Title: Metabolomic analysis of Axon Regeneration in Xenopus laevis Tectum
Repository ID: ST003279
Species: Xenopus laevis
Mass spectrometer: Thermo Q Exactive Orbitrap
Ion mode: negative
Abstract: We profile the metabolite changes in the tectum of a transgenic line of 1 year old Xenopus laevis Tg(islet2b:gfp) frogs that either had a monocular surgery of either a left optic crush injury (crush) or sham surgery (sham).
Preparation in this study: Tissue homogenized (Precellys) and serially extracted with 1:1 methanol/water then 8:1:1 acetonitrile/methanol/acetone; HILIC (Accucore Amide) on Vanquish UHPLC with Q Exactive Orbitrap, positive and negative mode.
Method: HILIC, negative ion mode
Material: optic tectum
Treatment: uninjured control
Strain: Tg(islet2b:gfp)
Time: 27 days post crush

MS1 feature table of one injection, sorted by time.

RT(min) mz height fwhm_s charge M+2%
1.95 132.871 3.6e3 9 - -
1.95 467.716 3.2e3 26 - -
1.95 288.088 3.1e3 8 - -
1.95 452.923 2.8e3 20 - -
1.95 247.850 2.1e3 20 - -
2.02 196.852 2.4e3 35 - -
2.04 257.819 4.0e4 4 - -
2.04 255.822 4.0e4 4 - -
2.04 164.004 3.6e4 16 - -
2.04 180.972 3.5e4 4 - -
2.04 128.959 3.0e4 4 - -
2.04 105.959 3.0e4 32 - -
2.04 248.961 2.4e4 4 - -
2.04 144.991 2.4e4 22 - -
2.04 107.993 2.4e4 15 - -
2.04 180.899 2.2e4 4 - -
2.04 82.953 1.9e4 9 - -
2.04 259.816 1.6e4 4 - -
2.04 91.001 1.5e4 5 - -
2.04 258.985 1.5e4 44 - -
2.04 439.685 1.4e4 4 - -
2.04 91.001 1.3e4 5 - -
2.04 129.975 1.2e4 4 - -
2.04 316.948 1.1e4 4 - -
2.04 213.982 1.0e4 8 - -
2.04 144.893 9.8e3 52 - -
2.04 443.679 9.4e3 4 - -
2.04 189.931 9.3e3 4 - -
2.04 196.947 8.7e3 9 - -
2.04 264.935 7.3e3 5 - -
2.04 180.813 7.1e3 4 - -
2.04 156.056 6.4e3 4 - -
2.04 108.934 6.3e3 6 - -
2.04 179.863 6.2e3 16 - -
2.04 172.083 5.6e3 8 - -
2.04 180.878 5.6e3 10 - -
2.04 92.927 5.3e3 7 - -
2.04 222.811 4.9e3 6 - -
2.04 267.748 4.7e3 8 - -
2.04 195.815 4.4e3 6 - -
2.04 238.858 3.8e3 8 - -
2.04 179.841 3.1e3 24 - -
2.04 279.056 2.8e3 6 - -
2.04 245.752 2.7e3 27 - -
2.04 254.012 2.4e3 9 - -
2.04 94.003 2.2e3 10 - -
2.07 322.048 2.8e3 18 - -
2.12 82.971 5.0e4 3 - -
2.12 138.859 4.2e4 6 - -
2.12 189.858 3.9e4 4 - -
2.12 255.822 3.4e4 4 - -
2.12 190.928 3.0e4 4 - -
2.12 180.973 2.2e4 4 - -
2.12 128.959 1.9e4 4 - -
2.12 132.869 1.6e4 5 - -
2.12 186.001 1.4e4 10 - -
2.12 259.817 1.0e4 4 - -
2.12 92.927 4.9e3 5 - -
2.12 159.844 4.8e3 10 - -
2.12 136.909 3.7e3 5 - -
2.12 156.056 3.7e3 3 - -
2.12 789.459 2.5e3 13 - -
2.14 352.073 4.8e4 20 1 -
2.14 68.994 3.7e4 10 - -
2.14 262.976 1.3e4 22 - -
2.14 248.973 4.5e3 12 - -
2.19 82.953 2.4e4 12 - -
2.19 159.869 1.4e4 5 - -
2.19 316.727 2.6e3 4 - -
2.23 789.442 2.5e3 15 - -
2.24 138.859 5.4e4 7 - -
2.24 139.001 5.2e4 12 - -
2.24 148.952 2.6e4 10 - -
2.24 164.004 2.3e4 4 - -
2.24 180.899 2.0e4 4 - -
2.24 135.970 1.8e4 4 - -
2.24 208.988 1.2e4 34 - -
2.24 172.083 9.1e3 9 - -
2.24 180.989 9.0e3 43 - -
2.24 179.980 8.4e3 6 - -
2.24 132.864 8.0e3 5 - -
2.24 163.839 7.8e3 7 - -
2.24 362.970 5.3e3 53 - -
2.24 288.088 4.1e3 9 - -
2.24 518.075 3.8e3 37 - -
2.24 210.983 3.3e3 9 - -
2.24 269.746 2.8e3 26 - -
2.24 130.992 2.6e3 28 - -
2.24 346.872 2.4e3 6 - -
2.28 87.715 2.4e3 17 - -
2.30 91.002 4.2e4 4 1 -
2.31 68.994 3.3e4 6 - -
2.31 131.035 2.2e3 7 - -
2.33 107.993 3.2e4 8 - -
2.33 91.011 4.7e3 6 - -
2.33 92.927 4.1e3 8 - -
2.33 172.081 3.0e3 6 - -
2.33 789.430 2.3e3 13 - -
2.33 156.877 2.2e3 12 - -
2.35 190.928 4.5e4 5 - -
